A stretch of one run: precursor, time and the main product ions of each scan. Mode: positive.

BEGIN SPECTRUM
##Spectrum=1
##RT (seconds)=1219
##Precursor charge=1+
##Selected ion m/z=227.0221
50.3935 / 674
53.1580 / 673
56.2664 / 679
56.3831 / 728
59.0352 / 753
62.1165 / 893
71.0854 / 807
77.2893 / 857
80.8131 / 688
86.4703 / 880
102.9086 / 893
113.3098 / 1000
135.6343 / 867
154.2333 / 897
155.6491 / 943
END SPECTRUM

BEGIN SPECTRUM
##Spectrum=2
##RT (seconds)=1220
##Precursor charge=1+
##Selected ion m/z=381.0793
64.9777 / 153
139.1292 / 189
195.0242 / 204
218.0408 / 184
270.0886 / 198
354.9721 / 213
381.0781 / 1000
END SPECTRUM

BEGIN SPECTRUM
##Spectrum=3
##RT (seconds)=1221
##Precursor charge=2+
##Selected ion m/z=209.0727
55.0899 / 11
64.2962 / 12
79.4773 / 11
88.8632 / 11
90.8722 / 11
97.7001 / 14
127.2006 / 12
143.4221 / 13
162.9822 / 16
209.0726 / 1000
227.0394 / 196
229.0205 / 27
END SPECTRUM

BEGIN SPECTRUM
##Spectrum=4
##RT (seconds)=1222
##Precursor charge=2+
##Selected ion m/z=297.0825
281.0501 / 97
283.0298 / 195
299.0609 / 1000
END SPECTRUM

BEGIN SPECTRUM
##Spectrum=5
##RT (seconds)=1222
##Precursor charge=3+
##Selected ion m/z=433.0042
104.9921 / 805
186.9950 / 1000
268.9977 / 211
END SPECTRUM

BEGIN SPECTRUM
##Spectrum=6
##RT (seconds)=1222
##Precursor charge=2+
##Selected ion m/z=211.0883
66.8635 / 6
91.0544 / 6
91.9975 / 6
104.0196 / 6
122.1811 / 5
128.9277 / 5
130.1105 / 5
131.2898 / 6
138.1933 / 6
184.4499 / 6
211.0883 / 1000
END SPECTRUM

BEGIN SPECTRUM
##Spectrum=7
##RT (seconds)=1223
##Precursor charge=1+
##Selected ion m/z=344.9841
57.0625 / 694
75.8949 / 761
97.0359 / 909
102.8782 / 709
108.9958 / 1000
272.0694 / 865
276.9477 / 948
END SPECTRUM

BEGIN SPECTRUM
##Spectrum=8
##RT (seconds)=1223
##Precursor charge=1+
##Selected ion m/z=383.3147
57.0700 / 826
67.0542 / 208
71.0855 / 1000
81.0699 / 590
85.1012 / 704
91.9975 / 130
95.0853 / 829
109.1009 / 145
155.1430 / 660
175.1247 / 104
356.2081 / 114
END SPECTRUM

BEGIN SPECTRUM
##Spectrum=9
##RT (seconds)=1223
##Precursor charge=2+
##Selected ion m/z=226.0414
91.0542 / 73
228.0402 / 1000
230.0195 / 122
END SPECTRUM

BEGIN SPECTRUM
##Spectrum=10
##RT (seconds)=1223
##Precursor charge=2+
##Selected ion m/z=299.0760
283.0482 / 86
285.0273 / 188
301.0586 / 1000
END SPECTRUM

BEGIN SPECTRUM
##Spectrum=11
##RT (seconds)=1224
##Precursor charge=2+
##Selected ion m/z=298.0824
282.0507 / 96
284.0302 / 188
300.0614 / 1000
END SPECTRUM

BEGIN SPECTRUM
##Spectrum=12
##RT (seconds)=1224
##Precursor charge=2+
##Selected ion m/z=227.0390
57.8283 / 60
60.3571 / 66
60.8424 / 55
94.6360 / 62
112.8037 / 68
133.3472 / 91
144.3344 / 64
214.4790 / 63
227.0383 / 126
229.0367 / 1000
231.0165 / 158
END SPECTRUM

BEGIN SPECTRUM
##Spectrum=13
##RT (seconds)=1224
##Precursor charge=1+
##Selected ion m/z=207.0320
69.0374 / 88
141.9932 / 89
192.9827 / 116
207.0313 / 1000
END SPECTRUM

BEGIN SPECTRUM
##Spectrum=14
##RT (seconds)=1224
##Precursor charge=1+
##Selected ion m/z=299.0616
50.0023 / 68
53.9230 / 62
68.0233 / 70
73.0467 / 121
75.0437 / 70
76.0608 / 74
78.0129 / 76
88.9589 / 82
227.0382 / 92
267.0166 / 121
268.9973 / 161
283.0482 / 551
285.0276 / 1000
299.0603 / 94
END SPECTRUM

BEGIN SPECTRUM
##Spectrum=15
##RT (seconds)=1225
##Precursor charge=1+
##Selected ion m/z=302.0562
53.7829 / 761
54.9905 / 709
74.0369 / 1000
86.4229 / 962
103.3628 / 833
END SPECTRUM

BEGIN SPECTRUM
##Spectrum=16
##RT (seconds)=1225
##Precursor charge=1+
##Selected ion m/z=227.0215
57.0699 / 898
69.0700 / 1000
157.0254 / 916
END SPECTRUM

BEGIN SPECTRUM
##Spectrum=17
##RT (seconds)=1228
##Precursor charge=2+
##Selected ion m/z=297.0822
281.0501 / 97
283.0297 / 178
299.0609 / 1000
END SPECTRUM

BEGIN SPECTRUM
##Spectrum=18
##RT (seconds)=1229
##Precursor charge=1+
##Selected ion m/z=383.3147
55.0502 / 66
57.0701 / 763
67.0541 / 236
69.0700 / 74
71.0855 / 1000
78.9080 / 77
81.0698 / 643
83.0859 / 78
85.1010 / 725
95.0853 / 745
127.1115 / 109
137.1330 / 121
155.1426 / 630
217.9974 / 84
271.1270 / 86
279.0288 / 86
END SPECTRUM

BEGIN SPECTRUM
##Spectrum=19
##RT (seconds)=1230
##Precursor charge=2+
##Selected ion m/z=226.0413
91.0540 / 42
226.0421 / 41
228.0401 / 1000
230.0195 / 106
END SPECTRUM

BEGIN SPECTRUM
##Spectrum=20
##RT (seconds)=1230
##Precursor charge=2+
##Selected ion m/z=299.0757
283.0479 / 98
285.0276 / 202
301.0586 / 1000
END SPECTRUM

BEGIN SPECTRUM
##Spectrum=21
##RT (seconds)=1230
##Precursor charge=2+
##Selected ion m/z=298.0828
282.0505 / 92
284.0301 / 187
300.0614 / 1000
END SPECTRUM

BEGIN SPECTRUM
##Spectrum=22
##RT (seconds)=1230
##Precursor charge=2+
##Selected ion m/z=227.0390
227.0371 / 43
229.0365 / 1000
231.0163 / 85
END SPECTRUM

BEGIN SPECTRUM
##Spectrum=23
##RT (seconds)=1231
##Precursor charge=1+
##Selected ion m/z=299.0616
73.0465 / 143
91.0575 / 75
102.0364 / 82
133.0762 / 76
267.0182 / 111
268.9968 / 180
283.0484 / 714
285.0266 / 1000
299.0611 / 113
END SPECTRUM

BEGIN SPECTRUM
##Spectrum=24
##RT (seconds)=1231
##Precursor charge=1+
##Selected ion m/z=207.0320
61.9605 / 65
75.0264 / 77
95.0855 / 79
105.0310 / 96
124.8671 / 70
133.0141 / 122
169.0359 / 98
176.9857 / 96
190.9999 / 150
191.9658 / 74
192.9797 / 135
207.0310 / 1000
END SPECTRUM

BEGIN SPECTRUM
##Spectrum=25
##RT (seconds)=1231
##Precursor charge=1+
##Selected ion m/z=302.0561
54.2633 / 761
56.1614 / 733
68.0983 / 983
113.4861 / 937
200.1895 / 1000
END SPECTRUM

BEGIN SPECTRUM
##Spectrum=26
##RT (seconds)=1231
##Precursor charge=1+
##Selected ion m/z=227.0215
57.0701 / 768
69.0698 / 1000
98.0958 / 526
END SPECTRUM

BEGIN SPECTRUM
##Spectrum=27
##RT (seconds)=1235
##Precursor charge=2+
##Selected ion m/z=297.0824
281.0500 / 105
283.0298 / 190
299.0609 / 1000
END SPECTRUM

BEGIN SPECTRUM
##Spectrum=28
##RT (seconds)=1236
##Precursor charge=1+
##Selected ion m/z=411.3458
57.0701 / 779
67.0542 / 160
71.0855 / 793
81.0697 / 348
85.1009 / 678
87.0967 / 114
91.9915 / 139
95.0853 / 1000
97.1008 / 163
109.1012 / 380
155.1431 / 379
183.1736 / 174
369.6964 / 147
402.7200 / 153
411.3433 / 739
END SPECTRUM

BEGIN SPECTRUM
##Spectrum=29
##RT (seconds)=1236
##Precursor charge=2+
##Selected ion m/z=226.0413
226.0414 / 50
228.0400 / 1000
230.0195 / 110
END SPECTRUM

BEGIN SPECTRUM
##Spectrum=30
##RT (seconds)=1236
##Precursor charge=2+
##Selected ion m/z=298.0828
282.0506 / 92
284.0302 / 180
300.0615 / 1000
END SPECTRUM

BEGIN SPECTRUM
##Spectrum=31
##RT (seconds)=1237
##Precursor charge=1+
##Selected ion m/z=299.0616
60.0637 / 74
73.0471 / 115
87.8942 / 71
91.0569 / 81
121.1479 / 70
195.0729 / 82
268.9957 / 198
283.0495 / 513
285.0264 / 1000
END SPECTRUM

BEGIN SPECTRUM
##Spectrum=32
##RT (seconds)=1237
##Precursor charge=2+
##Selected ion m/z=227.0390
227.0397 / 123
229.0367 / 1000
231.0162 / 118
END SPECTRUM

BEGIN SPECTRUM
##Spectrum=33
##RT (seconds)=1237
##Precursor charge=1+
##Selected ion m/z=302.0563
62.0496 / 627
63.9535 / 728
95.9085 / 644
102.9941 / 616
127.9144 / 1000
248.1401 / 772
END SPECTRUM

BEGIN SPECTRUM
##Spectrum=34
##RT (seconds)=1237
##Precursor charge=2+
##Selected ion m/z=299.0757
283.0486 / 90
285.0270 / 180
301.0586 / 1000
END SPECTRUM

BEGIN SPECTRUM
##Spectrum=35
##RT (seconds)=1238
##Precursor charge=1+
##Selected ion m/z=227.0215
69.0698 / 897
83.0851 / 1000
109.0139 / 860
END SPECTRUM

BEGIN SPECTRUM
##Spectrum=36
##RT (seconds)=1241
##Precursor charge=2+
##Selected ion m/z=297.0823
281.0501 / 108
283.0298 / 187
299.0609 / 1000
END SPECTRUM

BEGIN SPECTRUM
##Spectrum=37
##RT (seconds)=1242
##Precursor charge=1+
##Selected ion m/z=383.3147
57.0700 / 838
67.0542 / 224
69.0694 / 91
71.0855 / 1000
81.0697 / 604
84.0363 / 69
85.1011 / 609
95.0853 / 874
109.1008 / 91
137.1321 / 123
155.1428 / 596
282.7849 / 85
383.3182 / 633
END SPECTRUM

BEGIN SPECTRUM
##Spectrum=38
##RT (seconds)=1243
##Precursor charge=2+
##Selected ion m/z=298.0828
282.0504 / 99
284.0301 / 183
300.0614 / 1000
END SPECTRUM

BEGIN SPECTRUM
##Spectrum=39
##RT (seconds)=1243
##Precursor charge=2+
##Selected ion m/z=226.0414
226.0413 / 59
228.0401 / 1000
230.0201 / 105
END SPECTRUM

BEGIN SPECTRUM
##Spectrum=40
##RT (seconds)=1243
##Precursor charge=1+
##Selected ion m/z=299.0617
73.0467 / 142
77.0166 / 74
92.9184 / 72
104.0214 / 78
215.9528 / 71
227.0388 / 108
268.9943 / 128
283.0482 / 538
285.0270 / 1000
END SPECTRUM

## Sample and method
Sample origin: Homo sapiens
Acquired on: Thermo Q Exactive Orbitrap
Genotype: wild type
Method: reversed phase C18, positive mode
Material: lung cancer cells
Time: 24 hours
Strain: A549
Sample: chromatography: Reversed phase; Phenomenex Kinetex C18 (150 x 2.1mm,2.6um)
Title: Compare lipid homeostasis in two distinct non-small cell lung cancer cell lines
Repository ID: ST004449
